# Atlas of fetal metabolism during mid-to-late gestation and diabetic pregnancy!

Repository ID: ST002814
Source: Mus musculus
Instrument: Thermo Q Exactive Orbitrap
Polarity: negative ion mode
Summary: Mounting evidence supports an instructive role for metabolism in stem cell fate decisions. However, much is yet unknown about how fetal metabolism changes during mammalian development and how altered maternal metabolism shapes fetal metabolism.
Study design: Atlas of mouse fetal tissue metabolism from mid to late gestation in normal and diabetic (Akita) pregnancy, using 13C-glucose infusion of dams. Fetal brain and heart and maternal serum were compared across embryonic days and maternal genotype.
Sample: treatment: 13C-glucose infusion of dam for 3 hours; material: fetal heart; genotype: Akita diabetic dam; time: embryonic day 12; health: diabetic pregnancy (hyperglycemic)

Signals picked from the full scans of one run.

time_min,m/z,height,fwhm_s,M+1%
1.48,337.2039,4.2e5,19,-
1.48,510.2827,4.1e5,25,-
1.48,816.5353,3.5e5,25,-
1.48,746.5093,3.4e5,25,-
1.48,335.1512,2.9e5,11,-
1.48,764.5171,2.9e5,25,-
1.48,565.3457,2.8e5,11,-
1.48,738.5048,2.6e5,14,-
1.52,283.2629,2.5e8,25,20
1.52,265.1467,2.9e7,22,12
1.52,311.1672,1.9e7,22,17
1.52,325.1826,1.9e7,22,19
1.52,293.1779,7.4e6,22,16
1.52,281.2477,7.3e6,22,20
1.52,297.1515,6.9e6,19,18
1.52,255.1879,2.9e6,19,20
1.52,255.2176,2.4e6,22,-
1.52,255.2456,2.0e6,22,-
1.52,255.2205,1.8e6,25,-
1.52,255.2726,1.6e6,19,26
1.52,313.0773,1.4e6,19,15
1.52,336.3257,1.3e6,33,29
1.52,279.2320,1.2e6,25,-
1.52,280.1363,1.1e6,27,-
1.52,227.1637,1.0e6,25,-
1.52,326.2685,9.4e5,30,-
1.52,485.3093,9.3e5,22,-
1.52,327.2310,8.2e5,19,-
1.52,356.2790,6.6e5,30,-
1.52,309.1730,6.2e5,19,-
1.52,227.1092,5.8e5,8,-
1.52,421.2242,5.7e5,22,-
1.52,303.2317,5.0e5,19,-
1.52,275.1672,4.9e5,19,-
1.52,844.5644,4.9e5,36,73
1.52,267.2317,4.8e5,25,-
1.52,353.1984,4.4e5,16,-
1.52,641.5692,4.3e5,16,-
1.52,794.5505,4.1e5,38,51
1.52,381.2296,3.2e5,22,-
1.52,279.1620,3.1e5,25,-
1.52,301.2374,3.1e5,22,-
1.52,486.1648,2.8e5,22,-
1.52,539.5023,2.8e5,14,-
1.52,183.0096,2.7e5,22,-
1.57,255.2317,4.1e8,19,17
1.57,227.2003,1.6e8,19,15
1.57,449.1479,1.3e7,22,21
1.57,447.1321,1.1e7,19,21
1.57,241.2160,4.0e6,19,16
1.57,269.2476,3.0e6,22,18
1.57,297.2420,3.0e6,19,22
1.57,269.2111,2.5e6,19,16
1.57,213.1845,2.2e6,16,14
1.57,384.3102,2.1e6,27,24
1.57,299.2579,1.8e6,19,22
1.57,329.2680,1.8e6,27,23
1.57,283.2090,1.7e6,27,21
1.57,253.2163,1.5e6,19,21
1.57,298.2372,1.3e6,27,24
1.57,248.0788,1.2e6,19,25
1.57,613.5386,1.1e6,13,48
1.57,536.5018,7.8e5,19,-
1.57,585.5071,6.9e5,14,-
1.57,280.3916,6.7e5,16,-
1.57,280.2376,6.0e5,30,-
1.57,70.8157,5.6e5,25,-
1.57,792.5361,5.3e5,33,48
1.57,537.5051,4.7e5,16,-
1.57,311.2215,4.7e5,22,-
1.57,256.1879,4.5e5,19,-
1.57,511.4706,3.9e5,14,-
1.57,870.5806,3.6e5,36,63
1.57,371.2783,3.5e5,27,-
1.57,295.2260,3.5e5,22,-
1.57,283.2372,3.3e5,27,-
1.57,249.1485,3.3e5,19,-
1.57,373.0436,2.9e5,19,-
1.57,270.2067,2.9e5,22,-
1.57,323.1674,2.8e5,14,-
1.57,463.1634,2.8e5,30,-
1.57,325.3098,2.5e5,25,-
1.61,280.2633,4.1e8,30,19
1.61,278.2477,5.3e7,25,19
1.61,282.2789,8.2e6,33,24
1.61,199.1688,7.0e6,16,11
1.61,357.2994,6.2e6,30,24
1.61,385.1768,5.0e6,25,20
1.61,342.2632,4.6e6,25,18
1.61,292.2269,3.4e6,25,22
1.61,185.1531,3.4e6,16,14
1.61,239.0584,2.6e6,22,-
1.61,255.2755,2.5e6,25,17
1.61,255.1845,2.3e6,16,26
1.61,308.2944,1.8e6,30,23
1.61,283.3134,1.4e6,27,-
1.61,401.2888,1.4e6,25,31
1.61,400.3047,1.3e6,30,25
1.61,271.2265,1.2e6,19,-
1.61,227.2363,1.0e6,14,-
1.61,335.1848,9.9e5,25,21
1.61,269.1386,9.8e5,25,-
1.61,70.0658,9.7e5,27,-
1.61,227.1910,8.6e5,16,-
1.61,227.1608,8.0e5,19,-
1.61,412.1875,7.7e5,22,-
1.61,239.2001,6.8e5,14,-
1.61,197.1532,6.5e5,16,-
1.61,277.1645,6.3e5,22,-
1.61,508.4701,6.0e5,11,-
1.61,431.3355,5.9e5,25,-
1.61,283.1906,5.4e5,14,-
1.61,373.2940,5.4e5,22,-
1.61,239.1276,5.3e5,14,-
1.61,313.2368,5.1e5,16,-
1.61,225.1847,4.8e5,19,-
1.61,403.3048,4.5e5,25,-
1.61,240.0578,4.2e5,25,-
1.61,372.2737,4.2e5,25,-
1.61,255.1972,4.1e5,16,-
1.61,401.3250,4.1e5,33,-
1.61,235.1324,3.9e5,16,-
1.61,283.2278,3.8e5,35,-
1.61,299.0247,3.4e5,25,-
1.61,229.1794,3.2e5,14,-
1.61,241.0555,3.1e5,19,-
1.61,307.2742,2.9e5,22,-
1.61,269.1742,2.6e5,27,-
1.66,157.1217,2.2e7,11,9
1.66,254.2478,1.7e7,27,19
1.66,205.1582,6.3e6,25,14
1.66,171.1374,5.6e6,14,12
1.66,296.2580,4.9e6,22,23
1.66,280.2131,2.5e6,33,10
1.66,324.2526,2.4e6,30,23
1.66,355.1663,2.0e6,25,18
1.66,294.2422,2.0e6,19,25
1.66,265.1068,1.8e6,19,-
1.66,280.2761,1.8e6,30,29
1.66,385.1638,1.6e6,22,28
1.66,253.1436,1.3e6,14,-
1.66,401.1584,1.2e6,25,31
1.66,280.3196,1.0e6,30,-
1.66,211.1325,9.5e5,19,-
1.66,276.2324,9.4e5,19,24
1.66,280.2931,7.2e5,19,-
1.66,340.2474,6.5e5,27,-
1.66,255.2578,5.3e5,27,-
1.66,255.1266,4.6e5,19,-
1.66,183.1374,4.5e5,16,-
1.66,223.0269,4.4e5,25,-
1.66,373.2579,3.7e5,25,-
1.66,339.2270,3.3e5,22,-
1.66,283.2933,2.9e5,19,-
1.66,277.1430,2.8e5,27,-
1.66,209.1533,2.8e5,8,-
1.66,341.2425,2.7e5,22,-
1.70,417.1535,7.8e6,22,22
1.70,314.2687,3.2e6,22,19
1.70,312.2531,2.9e6,19,19
1.70,310.2375,1.9e6,25,26
1.70,155.1060,1.6e6,16,-
1.70,226.2162,1.2e6,25,22
1.70,280.1412,8.3e5,27,-
1.70,308.2220,7.5e5,22,-
1.70,213.1481,7.2e5,14,-
1.70,199.1324,7.1e5,14,-
1.70,280.3265,6.9e5,30,-
1.70,198.1848,6.2e5,16,-
1.70,169.1216,6.2e5,16,-
1.70,91.2427,3.4e5,25,-
1.70,480.3075,2.6e5,22,-
1.70,524.2752,2.6e5,27,-
1.70,255.1590,2.6e5,30,-
1.70,85.0278,2.5e5,44,-
1.75,143.1060,3.8e7,14,7
1.75,165.0392,3.6e6,16,4
1.75,233.0754,1.9e6,14,21
1.75,280.3873,1.2e6,22,-
1.75,393.2760,6.7e5,27,-
1.75,467.1581,6.7e5,11,-
1.75,227.1274,5.0e5,22,-
1.75,500.2755,4.9e5,25,-
1.75,584.3540,4.9e5,27,-
1.75,326.2322,4.7e5,14,-
1.75,166.0388,4.5e5,14,-
1.75,604.3226,4.2e5,22,-
1.75,169.0854,3.5e5,28,-
1.75,460.3258,3.4e5,19,-
1.79,148.9508,6.3e6,16,-
1.79,163.0748,5.8e6,14,10
1.79,556.3227,1.8e6,19,25
1.79,328.2478,1.6e6,19,21
1.79,141.0904,8.9e5,16,-
1.79,280.1975,8.5e5,14,-
1.79,242.1749,6.1e5,11,-
1.79,99.0435,5.0e5,22,-
1.79,341.2788,4.7e5,27,-
1.79,286.2728,4.4e5,33,-
1.79,155.0696,3.8e5,22,-
1.79,580.3221,3.6e5,22,-
1.79,162.0180,3.4e5,16,-
1.79,582.3383,3.3e5,22,-
1.79,150.9467,2.8e5,14,-
1.84,129.0904,1.4e7,14,7
1.84,431.1328,1.5e6,16,27
1.84,232.0675,1.3e6,14,-
1.84,465.1421,8.5e5,16,22
1.84,170.1170,7.6e5,19,-
1.84,280.2295,5.3e5,25,-
1.84,202.0529,5.2e5,14,-
1.84,185.1167,5.2e5,19,-
1.84,433.1485,4.5e5,19,-
1.84,213.1117,4.4e5,19,-
1.88,239.1752,2.4e6,14,14
1.88,227.1753,8.7e5,11,-
1.88,415.1380,8.5e5,25,28
1.88,253.0706,6.6e5,16,-
1.88,285.1246,3.7e5,8,-
1.88,187.1323,2.5e5,22,-
1.93,237.1231,1.2e6,19,16
1.93,171.1010,1.1e6,16,-
1.93,127.0747,9.8e5,11,-
1.93,300.1802,8.3e5,14,-
1.93,207.0106,7.7e5,11,-
1.93,165.0176,5.8e5,16,-
1.93,164.9764,4.9e5,11,-
1.93,271.1906,4.9e5,11,-
1.93,311.0758,4.2e5,11,-
1.93,145.0853,4.0e5,11,-
1.93,249.1122,3.3e5,11,-
1.93,201.1117,3.2e5,14,-
1.93,229.1542,3.0e5,8,-
1.93,213.1594,3.0e5,8,-
1.98,115.0748,4.7e7,11,-
1.98,199.1437,2.9e7,8,11
1.98,135.0434,2.6e7,11,8
1.98,190.1433,1.9e7,11,9
1.98,129.0540,7.2e6,11,-
1.98,112.9839,4.1e6,8,-
1.98,254.1151,3.0e6,11,-
1.98,202.1069,1.8e6,11,-
1.98,181.1331,1.7e6,8,-
1.98,113.0591,1.5e6,11,-
1.98,157.0853,1.3e6,11,-
1.98,299.1122,1.2e6,17,-
1.98,172.1327,1.0e6,11,-
1.98,257.1745,9.6e5,11,-
1.98,243.1588,8.4e5,11,-
1.98,185.0803,6.0e5,11,-
1.98,283.1176,5.9e5,11,-
1.98,241.1432,5.8e5,11,-
1.98,200.1277,5.5e5,11,-
1.98,139.0747,5.3e5,11,-
1.98,203.0909,5.1e5,8,-
1.98,159.1010,5.0e5,19,-
1.98,229.1432,4.7e5,16,-
1.98,145.0489,4.6e5,42,-
1.98,173.1167,4.3e5,25,-
1.98,187.0960,4.3e5,19,-
1.98,143.0696,4.0e5,28,-
1.98,149.0590,3.9e5,11,-
1.98,146.0230,3.8e5,8,-
1.98,217.1067,3.6e5,8,-
1.98,173.0803,3.3e5,11,-
1.98,215.1274,3.0e5,11,-
1.98,205.1067,3.0e5,11,-
1.98,172.0963,2.8e5,8,-
1.98,267.0865,2.8e5,16,-
1.98,163.0150,2.8e5,8,-
2.07,101.0591,2.2e6,15,6
2.07,188.0913,2.7e5,39,-
2.12,115.0383,5.3e5,36,-
2.12,103.0384,4.0e5,24,-
2.17,148.9992,4.6e6,21,4
2.17,179.0099,6.8e5,24,-
2.17,91.0204,6.3e5,24,-
2.17,665.2984,2.8e5,18,35
2.27,121.0439,2.7e6,31,13
2.27,121.0349,9.2e5,31,-
2.32,121.0277,5.3e8,27,8
2.32,77.0379,1.5e6,37,6
2.32,186.1119,3.7e5,58,-
2.37,121.0423,5.0e6,34,7
2.37,121.0323,4.0e6,34,7
2.37,121.0314,3.2e6,25,9
2.37,121.0372,1.5e6,19,-
2.37,121.0336,1.5e6,34,11
2.37,121.0452,1.2e6,31,-
2.37,121.0085,1.1e6,28,-
2.37,121.0205,1.0e6,16,9
2.42,121.0238,3.0e6,43,-
2.42,121.0170,7.7e5,27,12
2.42,122.0449,3.6e5,34,-
2.48,154.9968,5.6e5,19,-
2.53,121.0141,3.7e6,16,8
2.53,121.0628,2.0e6,25,7
2.53,125.0337,4.2e5,37,-
2.53,242.9815,3.5e5,40,-
2.58,194.0113,3.6e5,31,-
2.58,121.0055,3.3e5,12,-
2.63,120.9919,1.6e6,43,9
2.63,117.0540,7.3e5,50,10
2.63,121.0494,3.0e5,34,-
2.69,87.0435,9.7e5,22,-
2.74,85.0279,3.5e5,47,-
2.79,166.0526,3.7e6,74,-
2.84,120.9933,7.9e5,15,-
2.84,121.0642,7.9e5,12,-
2.89,87.0435,9.9e5,34,-
2.89,121.0378,5.8e5,18,-
2.94,217.0023,9.4e5,43,6
2.94,133.9901,3.8e5,25,-
2.94,138.0179,3.5e5,40,-
3.10,204.0651,2.6e5,34,13
3.20,218.1020,8.1e6,56,-
3.30,111.0184,1.6e6,31,8
3.30,87.0071,7.2e5,37,10
3.36,219.1052,7.3e5,56,-
3.36,437.2119,6.2e5,47,20
3.36,73.0279,4.7e5,44,-
3.51,103.0384,5.7e6,44,-
3.57,130.0493,4.8e5,47,6
3.62,190.0705,3.4e5,47,15
3.67,134.0455,1.5e6,41,5
3.67,166.0163,1.5e6,38,6
3.72,103.0384,1.0e7,38,5
3.72,89.0228,1.2e6,9,-
3.72,298.1047,3.7e5,56,10
3.83,181.0490,1.4e6,38,9
3.83,196.0269,5.9e5,38,8
3.88,89.0227,3.7e7,13,6
3.88,178.0163,1.6e6,42,5
3.88,160.0598,6.9e5,48,8
3.88,82.9525,3.2e5,13,-
3.93,166.0527,3.4e6,44,-
3.99,164.0700,3.7e6,22,7
3.99,89.0145,7.1e5,13,-
3.99,89.0456,2.7e5,13,-
4.04,89.0228,9.2e7,29,0
4.04,92.0423,4.1e5,22,-
4.04,243.0609,2.8e5,32,16
4.04,327.0221,2.8e5,26,19
4.09,90.0261,1.2e7,19,1
4.09,89.0134,1.2e6,26,3
4.09,187.0403,1.1e6,26,-
4.09,190.0504,7.4e5,29,16
4.09,89.0256,7.3e5,26,14
4.09,186.0439,2.7e5,23,-
4.09,188.0437,2.6e5,29,-
4.14,92.0328,3.5e7,22,0
4.14,360.0698,7.9e5,42,13
4.14,89.0201,5.6e5,26,13
4.14,89.0447,4.7e5,45,-
4.14,89.0180,2.8e5,29,14
4.20,135.0646,1.9e6,32,5
4.20,89.0284,3.3e5,19,13
4.20,89.0165,2.5e5,26,-
4.25,91.0296,7.0e6,23,2
4.25,166.0527,3.4e6,61,-
4.25,89.0327,6.9e5,23,-
4.25,89.0011,2.9e5,13,-
4.31,92.0328,2.7e7,23,-
4.36,90.0262,8.3e6,16,-
4.36,152.0006,1.7e6,20,4
4.36,89.0258,4.0e5,19,11
4.36,89.0451,3.7e5,23,-
4.36,135.0296,3.7e5,30,8
4.36,91.0384,3.5e5,39,-
4.42,128.0337,1.4e6,39,8
4.53,306.0566,8.7e5,20,15
4.53,119.0333,2.7e5,51,5
4.58,146.9643,1.8e6,19,-
4.58,217.0815,6.3e5,32,21
4.58,273.0751,3.0e5,23,-
4.58,176.0549,2.6e5,32,13
4.64,130.0857,6.2e6,42,6
4.74,155.0082,9.7e5,32,-
4.79,202.1070,3.6e5,41,9
4.85,178.0705,7.4e5,32,6
4.85,144.0286,2.8e5,28,8
4.90,146.0442,4.0e6,22,6
4.90,139.0132,3.0e5,28,-
5.06,203.0811,1.9e6,28,11
5.06,124.9897,4.5e5,22,-
5.16,166.0527,2.9e6,15,-
5.21,199.0361,3.3e7,31,5
5.21,399.0807,9.0e6,22,11
5.21,421.0627,4.8e5,28,11
5.21,221.0182,4.2e5,37,6
5.26,632.1699,4.5e5,127,41
5.26,410.1236,3.8e5,37,15
5.31,391.0630,2.4e6,18,12
5.37,191.0182,1.2e7,31,7
5.37,383.0450,1.4e6,19,14
5.42,129.0176,5.1e6,31,5
5.42,242.0770,4.4e5,28,11
5.47,163.0596,3.2e5,31,7
5.52,187.0960,5.3e5,25,12
5.52,171.0647,3.8e5,31,8
